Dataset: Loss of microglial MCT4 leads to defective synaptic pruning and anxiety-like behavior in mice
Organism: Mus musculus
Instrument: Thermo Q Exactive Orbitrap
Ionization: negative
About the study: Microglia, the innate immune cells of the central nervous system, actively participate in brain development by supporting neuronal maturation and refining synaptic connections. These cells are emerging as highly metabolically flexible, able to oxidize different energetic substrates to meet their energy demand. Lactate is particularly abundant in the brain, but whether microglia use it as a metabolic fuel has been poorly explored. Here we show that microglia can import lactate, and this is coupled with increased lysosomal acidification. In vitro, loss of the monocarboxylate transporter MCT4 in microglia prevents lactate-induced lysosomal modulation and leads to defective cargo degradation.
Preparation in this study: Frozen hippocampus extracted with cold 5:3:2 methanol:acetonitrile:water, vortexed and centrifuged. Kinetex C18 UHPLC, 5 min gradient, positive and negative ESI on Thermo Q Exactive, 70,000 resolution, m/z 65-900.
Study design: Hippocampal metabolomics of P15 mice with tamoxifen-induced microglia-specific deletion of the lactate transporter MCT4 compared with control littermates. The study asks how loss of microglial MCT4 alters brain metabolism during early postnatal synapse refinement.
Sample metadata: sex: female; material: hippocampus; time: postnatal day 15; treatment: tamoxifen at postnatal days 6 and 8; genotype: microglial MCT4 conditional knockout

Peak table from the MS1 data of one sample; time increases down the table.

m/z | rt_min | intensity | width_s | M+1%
393.296 | 2.57 | 3.2e3 | 4 | -
221.081 | 2.57 | 3.2e3 | 6 | -
78.917 | 2.57 | 3.1e3 | 6 | -
115.002 | 2.58 | 6.0e3 | 34 | -
243.087 | 2.58 | 4.2e3 | 4 | -
794.570 | 2.58 | 3.9e3 | 12 | -
389.098 | 2.58 | 3.6e3 | 4 | -
127.075 | 2.58 | 2.8e3 | 3 | -
269.248 | 2.58 | 2.5e3 | 4 | -
329.248 | 2.58 | 8.4e4 | 2 | -
135.044 | 2.58 | 4.9e3 | 9 | -
259.119 | 2.58 | 4.0e3 | 6 | -
243.123 | 2.58 | 3.8e3 | 3 | -
125.899 | 2.59 | 8.1e3 | 4 | -
424.273 | 2.59 | 2.6e3 | 3 | -
583.512 | 2.60 | 4.9e4 | 3 | 42
415.324 | 2.60 | 5.3e3 | 4 | -
845.609 | 2.60 | 4.3e3 | 5 | -
313.165 | 2.60 | 3.7e3 | 4 | -
180.033 | 2.61 | 1.9e4 | 23 | -
810.505 | 2.61 | 9.1e3 | 12 | 57
389.267 | 2.61 | 7.4e3 | 16 | -
393.286 | 2.61 | 4.7e3 | 9 | -
80.915 | 2.61 | 3.2e3 | 4 | -
349.205 | 2.62 | 1.2e4 | 3 | -
301.217 | 2.62 | 1.2e4 | 2 | -
393.312 | 2.62 | 8.1e3 | 22 | -
273.134 | 2.62 | 6.4e3 | 34 | -
299.223 | 2.62 | 5.9e3 | 3 | -
798.535 | 2.62 | 5.4e3 | 3 | -
287.114 | 2.62 | 4.6e3 | 6 | -
164.020 | 2.62 | 3.6e3 | 8 | -
204.088 | 2.62 | 3.1e3 | 5 | -
267.144 | 2.62 | 2.7e3 | 6 | -
108.019 | 2.63 | 7.5e4 | 2 | -
93.008 | 2.63 | 7.4e4 | 2 | -
122.035 | 2.63 | 6.6e4 | 5 | -
120.019 | 2.63 | 5.9e4 | 2 | -
116.024 | 2.63 | 5.5e4 | 2 | -
99.018 | 2.63 | 5.2e4 | 2 | -
117.019 | 2.63 | 4.7e4 | 2 | -
118.003 | 2.63 | 4.3e4 | 3 | -
104.024 | 2.63 | 3.9e4 | 2 | -
69.008 | 2.63 | 3.6e4 | 2 | -
94.003 | 2.63 | 3.0e4 | 2 | -
132.019 | 2.63 | 2.9e4 | 2 | -
97.003 | 2.63 | 2.9e4 | 2 | -
107.024 | 2.63 | 2.7e4 | 2 | -
95.024 | 2.63 | 2.4e4 | 5 | -
66.008 | 2.63 | 2.4e4 | 2 | -
89.013 | 2.63 | 2.4e4 | 2 | -
133.014 | 2.63 | 2.3e4 | 3 | -
65.997 | 2.63 | 2.2e4 | 5 | -
103.016 | 2.63 | 2.1e4 | 3 | -
107.011 | 2.63 | 1.9e4 | 7 | -
121.998 | 2.63 | 1.7e4 | 2 | -
119.024 | 2.63 | 1.5e4 | 6 | -
106.003 | 2.63 | 1.4e4 | 6 | -
119.035 | 2.63 | 1.3e4 | 2 | -
79.029 | 2.63 | 1.2e4 | 3 | -
94.039 | 2.63 | 6.5e3 | 12 | -
162.041 | 2.63 | 5.0e3 | 6 | -
169.086 | 2.63 | 5.0e3 | 25 | -
178.061 | 2.63 | 4.7e3 | 12 | -
144.019 | 2.64 | 1.7e4 | 5 | -
128.011 | 2.64 | 7.9e3 | 4 | -
115.013 | 2.64 | 5.1e3 | 9 | -
500.278 | 2.64 | 3.0e4 | 6 | 26
143.106 | 2.64 | 5.1e3 | 20 | -
239.059 | 2.65 | 2.6e4 | 2 | -
172.025 | 2.65 | 7.7e3 | 5 | -
97.064 | 2.65 | 5.8e3 | 39 | -
609.528 | 2.66 | 5.0e4 | 2 | 43
772.528 | 2.66 | 4.3e4 | 25 | 50
767.544 | 2.66 | 3.9e4 | 40 | -
137.890 | 2.66 | 1.8e4 | 5 | -
797.533 | 2.66 | 1.1e4 | 5 | -
819.593 | 2.66 | 7.1e3 | 26 | -
582.377 | 2.66 | 6.7e3 | 18 | -
311.296 | 2.66 | 6.7e3 | 3 | -
226.996 | 2.66 | 6.3e3 | 11 | -
539.325 | 2.66 | 6.0e3 | 44 | -
429.213 | 2.66 | 5.9e3 | 4 | -
301.129 | 2.66 | 5.2e3 | 7 | -
331.140 | 2.66 | 4.8e3 | 34 | -
225.113 | 2.66 | 4.7e3 | 7 | -
162.030 | 2.66 | 4.4e3 | 6 | -
243.123 | 2.66 | 4.3e3 | 11 | -
590.338 | 2.66 | 4.1e3 | 9 | -
548.424 | 2.66 | 3.9e3 | 16 | -
561.437 | 2.66 | 3.1e3 | 5 | -
93.008 | 2.67 | 5.5e4 | 2 | -
135.893 | 2.67 | 5.5e4 | 9 | -
108.019 | 2.67 | 4.6e4 | 2 | -
116.024 | 2.67 | 4.4e4 | 2 | -
100.998 | 2.67 | 2.1e4 | 3 | -
103.016 | 2.67 | 1.4e4 | 4 | -
390.338 | 2.67 | 1.0e4 | 6 | -
614.358 | 2.67 | 9.5e3 | 9 | -
119.035 | 2.67 | 7.7e3 | 3 | -
298.156 | 2.67 | 5.2e3 | 8 | -
165.018 | 2.67 | 4.5e3 | 19 | -
155.070 | 2.67 | 4.5e3 | 20 | -
555.349 | 2.67 | 4.1e3 | 8 | -
424.273 | 2.67 | 4.1e3 | 4 | -
451.324 | 2.67 | 3.5e3 | 4 | -
337.311 | 2.68 | 4.8e3 | 4 | -
160.025 | 2.68 | 3.5e3 | 7 | -
389.357 | 2.69 | 6.2e3 | 38 | -
156.990 | 2.69 | 4.8e3 | 41 | -
135.893 | 2.70 | 6.4e4 | 2 | -
389.288 | 2.70 | 4.3e4 | 53 | -
121.028 | 2.70 | 4.1e4 | 17 | -
415.306 | 2.70 | 3.7e4 | 2 | -
128.034 | 2.70 | 1.7e4 | 29 | -
441.262 | 2.70 | 1.4e4 | 4 | -
834.529 | 2.70 | 1.2e4 | 27 | -
125.899 | 2.70 | 1.0e4 | 4 | -
580.361 | 2.70 | 1.0e4 | 12 | -
882.527 | 2.70 | 6.5e3 | 31 | -
138.889 | 2.70 | 6.2e3 | 6 | -
359.171 | 2.70 | 5.8e3 | 15 | -
159.938 | 2.70 | 5.7e3 | 12 | -
158.870 | 2.70 | 5.6e3 | 21 | -
714.507 | 2.70 | 5.5e3 | 19 | -
160.934 | 2.70 | 5.1e3 | 17 | -
129.091 | 2.70 | 5.0e3 | 21 | -
214.073 | 2.70 | 4.9e3 | 10 | -
97.578 | 2.70 | 4.8e3 | 39 | -
259.118 | 2.70 | 4.4e3 | 12 | -
462.351 | 2.70 | 4.3e3 | 18 | -
243.087 | 2.70 | 4.3e3 | 8 | -
595.373 | 2.70 | 4.2e3 | 17 | -
425.268 | 2.70 | 4.2e3 | 10 | -
299.149 | 2.70 | 4.1e3 | 5 | -
112.014 | 2.70 | 3.7e3 | 13 | -
389.520 | 2.70 | 3.5e3 | 3 | -
117.054 | 2.70 | 3.4e3 | 5 | -
223.073 | 2.70 | 3.0e3 | 2 | -
213.052 | 2.70 | 3.7e3 | 5 | -
365.247 | 2.74 | 4.4e4 | 2 | -
390.298 | 2.74 | 4.2e4 | 5 | -
390.292 | 2.74 | 2.7e4 | 2 | -
375.274 | 2.74 | 2.7e4 | 3 | -
571.512 | 2.74 | 1.2e4 | 3 | -
156.997 | 2.74 | 3.8e3 | 14 | -
362.283 | 2.74 | 3.4e3 | 13 | -
240.081 | 2.74 | 2.7e3 | 5 | -
132.899 | 2.75 | 2.2e4 | 3 | -
125.898 | 2.75 | 8.8e3 | 5 | -
242.985 | 2.75 | 8.1e3 | 55 | -
172.957 | 2.75 | 5.4e3 | 21 | -
642.573 | 2.75 | 3.6e3 | 10 | -
389.097 | 2.75 | 3.3e3 | 3 | -
851.563 | 2.75 | 3.1e3 | 7 | -
747.517 | 2.76 | 3.3e4 | 12 | -
116.933 | 2.76 | 7.3e3 | 11 | -
389.260 | 2.76 | 4.7e3 | 5 | -
197.082 | 2.76 | 3.6e3 | 4 | -
301.129 | 2.76 | 3.3e3 | 12 | -
140.045 | 2.76 | 3.3e3 | 7 | -
804.574 | 2.76 | 2.8e3 | 6 | -
93.824 | 2.76 | 2.4e3 | 7 | -
255.196 | 2.76 | 3.1e3 | 4 | -
269.248 | 2.76 | 2.6e3 | 3 | -
231.087 | 2.76 | 2.5e3 | 6 | -
415.306 | 2.77 | 3.6e4 | 2 | 20
751.546 | 2.77 | 6.1e3 | 29 | -
794.570 | 2.77 | 5.6e3 | 11 | -
267.233 | 2.78 | 5.1e4 | 4 | 17
552.273 | 2.79 | 3.2e4 | 6 | 25
135.044 | 2.79 | 3.2e3 | 5 | -
156.000 | 2.80 | 6.0e3 | 24 | -
838.558 | 2.80 | 3.7e3 | 5 | -
590.338 | 2.80 | 3.5e3 | 6 | -
817.578 | 2.82 | 8.2e3 | 42 | -
840.532 | 2.82 | 5.4e3 | 22 | -
419.151 | 2.82 | 4.3e3 | 11 | -
221.066 | 2.82 | 3.6e3 | 13 | -
653.458 | 2.82 | 3.2e3 | 9 | -
405.286 | 2.82 | 3.2e3 | 7 | -
85.173 | 2.82 | 3.1e3 | 5 | -
125.899 | 2.82 | 9.0e3 | 9 | -
487.379 | 2.82 | 7.8e3 | 4 | -
844.606 | 2.82 | 7.4e3 | 24 | -
688.580 | 2.82 | 6.6e3 | 20 | -
207.011 | 2.82 | 4.6e3 | 7 | -
391.286 | 2.82 | 4.5e3 | 9 | -
84.019 | 2.82 | 4.1e3 | 7 | -
298.156 | 2.82 | 3.8e3 | 3 | -
287.114 | 2.83 | 4.8e3 | 4 | -
812.522 | 2.83 | 4.1e3 | 5 | -
330.291 | 2.84 | 4.6e3 | 24 | -
117.019 | 2.85 | 5.0e4 | 3 | -
94.003 | 2.85 | 3.0e4 | 3 | -
103.016 | 2.85 | 2.3e4 | 4 | -
128.010 | 2.85 | 1.2e4 | 3 | -
151.025 | 2.85 | 5.3e3 | 4 | -
177.040 | 2.85 | 5.1e3 | 9 | -
202.036 | 2.85 | 4.6e3 | 3 | -
